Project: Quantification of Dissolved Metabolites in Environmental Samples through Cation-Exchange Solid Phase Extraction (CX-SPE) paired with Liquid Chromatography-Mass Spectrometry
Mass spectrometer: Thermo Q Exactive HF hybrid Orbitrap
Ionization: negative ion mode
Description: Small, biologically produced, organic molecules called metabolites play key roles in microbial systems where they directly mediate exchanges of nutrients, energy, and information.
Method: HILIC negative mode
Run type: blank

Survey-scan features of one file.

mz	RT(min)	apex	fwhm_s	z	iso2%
99.925	0.05	3.6e5	4	-	-
115.920	0.05	2.7e5	4	-	-
210.059	0.10	1.7e7	4	1	-
226.054	0.12	2.5e6	3	1	-
141.001	0.12	2.0e6	3	1	-
182.028	0.12	1.7e6	3	-	-
184.007	0.12	1.6e6	4	-	-
228.070	0.12	6.6e5	4	-	-
215.074	0.12	5.3e5	20	-	-
214.080	0.12	4.5e5	27	-	-
208.044	0.12	2.9e5	4	-	-
61.987	0.13	2.6e7	4	-	-
85.998	0.13	1.6e7	5	-	-
66.009	0.13	3.9e6	4	-	-
69.008	0.13	3.6e5	9	-	-
116.927	0.15	1.7e7	6	-	-
96.959	0.15	1.9e6	8	-	-
80.964	0.15	1.7e6	13	-	-
75.008	0.15	8.7e5	143	-	-
99.925	0.15	5.3e5	6	-	-
93.008	0.15	3.9e5	9	-	-
90.009	0.15	3.4e5	15	-	-
98.024	0.15	3.3e5	53	-	-
88.003	0.15	3.1e5	5	-	-
115.003	0.15	3.0e5	10	-	-
194.905	0.16	1.0e6	10	-	-
96.976	0.16	3.2e5	13	-	-
189.078	0.16	2.7e5	12	-	-
106.040	0.18	1.4e7	12	1	1
83.024	0.18	2.3e6	8	-	-
107.035	0.18	2.2e6	13	1	-
109.040	0.18	1.6e6	12	1	-
91.029	0.18	1.6e6	15	1	-
65.013	0.18	1.4e6	26	1	-
132.056	0.18	1.4e6	12	1	7
92.024	0.18	9.3e5	8	-	-
145.051	0.18	9.2e5	10	-	-
120.056	0.18	9.0e5	11	-	-
121.051	0.18	8.0e5	12	-	-
130.040	0.18	7.5e5	6	1	-
105.045	0.18	7.4e5	11	-	-
133.051	0.18	7.2e5	7	-	-
81.045	0.18	6.5e5	25	-	-
68.013	0.18	6.4e5	8	-	-
131.035	0.18	6.2e5	7	-	-
148.051	0.18	5.9e5	11	1	-
163.062	0.18	5.9e5	8	-	-
171.067	0.18	5.5e5	12	-	-
136.051	0.18	5.4e5	12	1	-
118.040	0.18	5.2e5	11	1	-
123.055	0.18	5.1e5	12	-	-
157.051	0.18	5.0e5	12	-	-
110.035	0.18	4.9e5	7	-	-
134.035	0.18	4.8e5	12	-	-
150.066	0.18	4.7e5	7	-	-
147.067	0.18	4.7e5	11	-	-
61.001	0.18	4.6e5	19	-	-
186.078	0.18	4.5e5	6	-	-
82.029	0.18	4.5e5	13	-	-
159.067	0.18	4.5e5	11	-	-
122.035	0.18	4.3e5	11	-	-
111.055	0.18	4.2e5	7	-	-
95.024	0.18	3.8e5	8	-	-
124.051	0.18	3.6e5	25	-	-
175.062	0.18	3.4e5	7	-	-
177.078	0.18	3.2e5	7	-	-
144.056	0.18	3.0e5	12	-	-
162.067	0.18	2.9e5	12	-	-
99.019	0.18	2.9e5	13	-	-
138.066	0.18	2.9e5	8	-	-
97.040	0.18	2.9e5	13	-	-
108.056	0.18	2.8e5	11	-	-
116.024	0.18	2.6e5	6	-	-
149.046	0.18	2.6e5	5	-	-
172.062	0.18	2.6e5	7	-	-
173.083	0.18	2.6e5	6	-	-
96.056	0.18	2.6e5	8	-	-
198.078	0.18	2.6e5	6	-	-
158.007	0.19	3.5e5	127	-	-
73.028	0.23	2.9e5	205	-	-
86.024	0.40	5.6e5	90	-	-
100.039	0.45	2.5e5	27	-	-
61.987	0.47	2.4e6	14	-	-
96.976	0.47	3.2e5	9	-	-
92.024	0.51	8.8e5	6	-	-
135.944	0.53	5.3e5	291	-	-
66.009	0.61	2.7e5	9	-	-
61.987	0.76	2.3e6	44	-	-
96.976	0.76	3.8e5	18	-	-
96.976	0.81	3.7e5	17	-	-
61.996	0.89	2.8e5	12	-	-
96.976	1.09	3.7e5	8	-	-
96.976	1.28	3.7e5	9	-	-
61.996	1.31	3.0e5	15	-	-
85.028	1.31	2.8e5	86	-	-
66.009	1.34	3.3e5	6	-	-
122.035	1.34	3.1e5	8	-	-
90.009	1.36	4.2e5	4	-	-
227.202	1.36	2.6e5	128	-	-
239.067	1.39	2.0e6	7	1	2
238.072	1.39	6.4e5	6	1	29
222.077	1.41	1.2e6	7	1	-
199.170	1.46	9.3e5	10	1	-
210.041	1.46	3.6e5	7	-	-
326.086	1.46	2.8e5	9	1	-
255.026	1.47	3.1e5	6	-	-
255.103	1.50	7.0e5	7	1	-
116.927	1.50	5.1e5	69	-	-
185.154	1.50	3.6e5	7	-	-
224.093	1.50	3.0e5	7	-	-
281.151	1.52	3.1e5	7	-	-
171.138	1.53	3.2e6	8	1	-
107.035	1.53	2.3e6	7	-	-
65.013	1.53	1.6e6	7	-	-
92.024	1.53	1.0e6	7	-	-
130.040	1.53	9.0e5	7	-	-
107.043	1.53	8.8e5	7	-	-
131.035	1.53	6.6e5	7	-	-
159.067	1.53	6.0e5	7	-	-
90.009	1.53	4.8e5	4	-	-
122.035	1.53	4.2e5	7	-	-
66.009	1.53	4.0e5	7	-	-
162.067	1.53	3.7e5	7	-	-
93.008	1.53	3.4e5	6	-	-
108.019	1.53	3.2e5	7	-	-
123.067	1.53	3.0e5	6	-	-
89.013	1.53	2.6e5	6	-	-
149.046	1.53	2.6e5	7	-	-
174.078	1.53	2.5e5	8	-	-
253.087	1.55	1.1e6	7	1	-
173.118	1.55	3.6e5	7	-	-
157.123	1.56	1.5e7	7	1	-
298.055	1.58	2.9e6	7	1	4
61.987	1.60	3.3e6	19	-	-
194.082	1.60	2.0e6	9	1	-
202.108	1.60	8.2e5	6	-	-
205.159	1.60	5.3e5	509	-	-
336.328	1.60	3.0e5	130	-	-
221.082	1.60	2.9e5	6	-	-
212.075	1.61	3.2e8	11	1	4
61.995	1.61	6.8e6	233	-	-
62.996	1.61	5.4e6	946	-	-
227.038	1.61	3.7e6	6	1	-
283.265	1.61	1.5e6	514	1	-
141.000	1.61	7.0e5	11	-	-
114.935	1.61	4.9e5	91	-	-
177.092	1.61	4.4e5	6	-	-
269.082	1.61	3.2e5	7	-	-
202.050	1.61	2.6e5	7	-	-
148.112	1.61	2.6e5	11	-	-
61.001	1.63	7.8e5	15	-	-
283.639	1.63	3.0e5	12	-	-
182.009	1.63	2.9e5	8	-	-
143.107	1.64	1.9e7	7	1	-
210.059	1.64	4.2e5	17	-	-
212.877	1.64	3.4e5	12	-	-
211.277	1.64	3.4e5	12	-	-
238.108	1.64	2.9e5	133	-	-
198.059	1.66	3.3e5	9	-	-
212.015	1.66	2.6e5	13	-	-
210.041	1.67	4.0e6	6	1	-
183.004	1.67	6.3e5	8	-	-
228.070	1.67	3.6e5	12	-	-
213.022	1.69	1.5e6	7	1	-
165.040	1.69	1.0e6	7	-	-
114.935	1.69	4.3e5	8	-	-
96.976	1.71	4.4e5	40	-	-
61.115	1.71	3.5e5	15	-	-
244.029	1.72	2.9e5	8	-	-
241.018	1.74	5.5e5	7	-	-
61.001	1.74	4.3e5	6	-	-
207.081	1.75	3.4e5	7	-	-
129.091	1.77	8.5e6	6	1	-
242.176	1.77	3.2e5	7	1	-
215.002	1.78	5.3e5	8	1	-
201.981	1.80	5.5e5	7	-	-
173.118	1.82	1.5e6	6	1	-
145.086	1.82	3.3e5	6	-	-
181.991	1.83	9.0e6	5	1	4
171.102	1.83	6.9e5	18	1	-
145.051	1.85	7.9e5	11	-	-
107.043	1.85	6.8e5	18	-	-
131.035	1.85	4.5e5	10	-	-
83.024	1.87	2.5e6	20	1	-
109.040	1.87	1.8e6	17	-	-
82.040	1.87	1.3e6	15	1	8
92.024	1.87	9.6e5	15	1	-
68.013	1.87	6.7e5	11	-	-
136.051	1.87	5.1e5	11	-	-
65.997	1.87	3.6e5	4	-	-
122.035	1.87	3.4e5	9	-	-
152.035	1.87	3.1e5	8	-	-
149.060	1.90	5.3e5	7	-	-
112.985	1.91	1.0e6	6	-	-
95.979	1.91	6.6e5	114	-	-
183.012	1.91	2.7e5	6	-	-
230.013	1.94	1.2e6	6	1	-
184.991	1.94	3.3e5	6	-	-
117.091	1.94	3.2e5	6	-	-
243.033	1.96	3.2e5	6	-	-
165.055	1.97	4.6e6	6	-	-
65.013	1.99	1.9e6	4	-	-
136.051	1.99	5.6e5	7	-	-
66.009	1.99	5.2e5	11	-	-
108.019	1.99	2.6e5	13	-	-
115.075	2.01	3.2e7	6	1	-
237.077	2.01	9.1e5	7	1	-
166.014	2.01	7.0e5	7	-	-
61.001	2.01	5.3e5	31	-	-
93.033	2.01	5.2e5	9	-	-
183.102	2.01	3.3e5	7	-	-
149.076	2.01	2.6e5	7	-	-
199.007	2.02	9.5e7	6	1	4
135.044	2.02	6.2e5	7	-	-
61.996	2.02	4.1e5	7	-	-
155.988	2.02	2.8e5	6	-	-
220.989	2.02	2.6e5	7	-	-
215.002	2.04	9.0e5	6	1	-
137.024	2.04	5.0e5	5	-	-
168.030	2.04	3.2e5	6	-	-
159.102	2.05	1.9e6	6	1	-
180.033	2.05	7.7e5	6	-	-
138.019	2.07	6.2e6	6	1	-
187.097	2.07	2.6e5	7	-	-
182.012	2.08	5.1e5	6	-	-
239.002	2.10	3.2e5	6	-	-
96.976	2.11	4.5e5	7	-	-
226.010	2.11	3.3e5	6	-	-
131.070	2.11	2.6e5	6	-	-
186.113	2.11	2.6e5	7	-	-
107.043	2.15	5.7e5	11	-	-
157.086	2.15	3.9e5	12	-	-
147.067	2.15	3.2e5	22	-	-
90.009	2.15	3.1e5	7	-	-
184.991	2.16	3.5e7	7	1	4
114.935	2.16	4.3e5	19	-	-
135.044	2.16	3.8e5	5	-	-
61.996	2.16	3.1e5	22	-	-
173.082	2.18	4.8e5	7	1	-
151.039	2.18	2.7e5	6	-	-
213.023	2.18	2.7e5	6	-	-
106.040	2.21	1.1e7	9	-	-
65.013	2.21	1.2e6	4	-	-
92.024	2.21	8.9e5	5	-	-
66.009	2.21	3.3e5	4	-	-
169.086	2.21	2.7e5	6	-	-
91.021	2.22	4.8e6	5	-	-
137.076	2.24	8.8e5	4	-	-
167.087	2.24	7.2e5	5	-	-
192.042	2.24	6.7e5	5	2	-
237.124	2.24	5.2e5	132	-	-
74.990	2.24	4.9e5	5	-	-
136.070	2.24	4.2e5	5	-	-
101.060	2.26	4.2e6	4	-	-
145.086	2.26	2.9e6	4	1	-
138.019	2.26	2.2e6	4	1	-
159.102	2.26	1.2e6	5	1	-
94.029	2.26	9.1e5	5	1	-
143.071	2.26	7.2e5	7	1	-
128.083	2.26	4.5e5	3	-	-
226.108	2.26	3.3e5	5	-	-
131.070	2.26	3.1e5	4	-	-
187.097	2.26	2.9e5	5	-	-
257.176	2.26	2.7e5	3	-	-
121.029	2.27	3.8e6	4	1	-
129.055	2.27	5.6e5	5	-	-
121.075	2.27	5.1e5	5	-	-
117.055	2.29	1.2e6	5	1	7
243.160	2.29	3.7e5	4	-	-
186.113	2.30	3.0e5	6	-	-
87.044	2.37	3.8e5	446	-	-
85.028	2.38	3.3e5	343	-	-
210.059	2.38	3.1e5	19	-	-
107.035	2.41	1.8e6	22	-	-
109.040	2.41	1.6e6	10	-	-
65.013	2.41	1.4e6	7	-	-
132.056	2.41	1.0e6	22	-	-
145.051	2.41	7.6e5	10	-	-
121.051	2.41	6.3e5	10	1	-
68.013	2.41	5.4e5	6	-	-
82.029	2.41	5.2e5	6	-	-
136.051	2.41	4.7e5	10	-	-
134.035	2.41	4.6e5	10	-	-
148.051	2.41	4.4e5	10	-	-
163.062	2.41	4.2e5	7	1	-
66.009	2.41	3.9e5	5	-	-
159.067	2.41	3.6e5	7	-	-
110.035	2.41	3.5e5	9	-	-
95.024	2.41	3.5e5	8	-	-
150.067	2.41	3.4e5	10	-	-
122.035	2.41	3.4e5	9	-	-
93.008	2.41	3.3e5	8	-	-
90.009	2.41	3.1e5	9	-	-
186.078	2.41	3.1e5	7	-	-
65.997	2.41	3.0e5	7	-	-
107.024	2.41	2.8e5	9	-	-
175.062	2.41	2.7e5	6	-	-
96.976	2.43	5.2e5	15	-	-
169.098	2.43	4.5e5	164	-	-
131.035	2.46	4.7e5	22	-	-
170.996	2.47	3.9e5	43	-	-
214.080	2.47	2.6e5	150	1	-
167.997	2.49	5.9e5	19	-	-
139.006	2.50	4.4e5	284	-	-
120.056	2.55	5.8e5	8	1	-
61.001	2.55	3.1e5	7	-	-
96.976	2.58	5.4e5	8	-	-
116.928	2.58	3.5e5	72	-	-
61.996	2.60	3.1e5	6	-	-
61.001	2.66	3.8e5	7	-	-
131.070	2.69	9.0e5	24	1	-
96.976	2.69	5.6e5	6	-	-
114.935	2.69	3.5e5	23	-	-
96.976	2.74	5.8e5	6	-	-
66.009	2.77	3.0e5	6	-	-
123.901	2.83	3.8e5	4	-	-
61.001	2.86	5.3e5	50	-	-
132.867	2.86	4.5e5	15	-	-
337.907	2.88	1.2e6	10	-	-
96.976	2.88	6.0e5	7	-	-
339.905	2.88	5.5e5	10	-	-
93.972	2.88	5.2e5	6	-	-
169.833	2.88	3.6e5	8	-	-
134.864	2.88	3.1e5	17	-	-
167.836	2.88	2.8e5	8	-	-
139.965	2.90	3.2e7	10	1	5
114.935	2.90	4.7e6	9	1	47
79.956	2.90	1.1e6	10	-	-
123.901	2.90	5.9e5	9	-	-
95.951	2.90	4.5e5	10	-	-
125.899	2.90	2.6e5	10	-	-
121.954	2.91	5.4e5	9	-	-
61.996	2.93	3.5e5	17	-	-
92.024	3.04	5.6e5	9	1	-
119.975	3.10	2.6e6	8	1	5
129.060	3.15	6.2e6	15	1	1
90.009	3.15	2.6e5	29	-	-
114.935	3.22	9.0e5	7	-	-
133.991	3.26	8.9e5	11	1	-
61.996	3.27	2.7e5	11	-	-
92.024	3.29	6.7e5	17	-	-
122.035	3.29	2.7e5	25	-	-
228.033	3.32	5.1e5	18	1	-
61.987	3.38	2.1e6	39	-	-
61.001	3.41	3.1e5	25	-	-
200.002	3.46	6.6e5	14	1	-
145.051	3.47	5.1e5	13	-	-
136.991	3.51	1.2e6	10	-	-
61.996	3.51	2.9e5	5	-	-
114.935	3.52	6.5e5	7	-	-
131.070	3.52	5.3e5	23	-	-
133.051	3.54	3.9e5	13	-	-
131.035	3.54	3.6e5	5	-	-
147.067	3.54	3.2e5	24	-	-
114.935	3.63	6.0e5	5	-	-
169.069	3.63	3.1e5	18	-	-
114.935	3.73	5.5e5	12	-	-
173.986	3.74	4.0e6	5	1	4
227.997	3.79	6.1e6	6	1	4
61.987	3.79	2.2e6	15	-	-
201.022	3.79	3.3e5	9	-	-
169.976	3.82	8.8e6	9	1	4
139.965	3.82	1.6e6	8	-	-
61.002	3.82	2.6e5	4	-	-
96.976	3.84	7.7e5	124	-	-
145.051	3.85	5.9e5	20	-	-
115.039	3.85	2.6e5	48	-	-
106.040	3.87	1.0e7	15	1	-
107.035	3.87	1.7e6	21	-	-
65.013	3.87	1.3e6	7	-	-
109.040	3.87	1.2e6	38	-	-
91.029	3.87	1.1e6	32	-	-
92.024	3.87	7.0e5	10	1	-
121.051	3.87	6.1e5	15	-	-
105.045	3.87	5.3e5	15	-	-
163.062	3.87	4.7e5	16	1	-
66.009	3.87	3.6e5	8	-	-
122.035	3.87	3.2e5	15	-	-
132.056	3.93	1.1e6	15	-	-
120.056	3.93	7.7e5	15	1	-
130.040	3.93	6.4e5	13	-	-
131.035	3.93	5.0e5	15	-	-
118.040	3.93	4.8e5	15	-	-
90.009	3.93	3.5e5	10	-	-
186.078	3.93	3.5e5	21	-	-
150.067	3.93	3.0e5	21	-	-
147.067	3.95	3.7e5	15	-	-
61.001	3.99	3.8e5	6	-	-
114.935	4.06	5.4e5	17	-	-
115.026	4.07	3.8e6	14	1	1
114.019	4.07	2.1e6	14	-	-
66.009	4.16	3.2e5	6	-	-
107.043	4.18	5.2e5	11	-	-
133.051	4.18	4.4e5	15	1	-
159.067	4.18	3.4e5	11	1	-
116.927	4.24	2.7e5	69	-	-
136.051	4.26	4.5e5	6	-	-
148.051	4.26	4.1e5	11	-	-
131.035	4.26	3.9e5	7	1	-
118.040	4.26	3.8e5	10	-	-
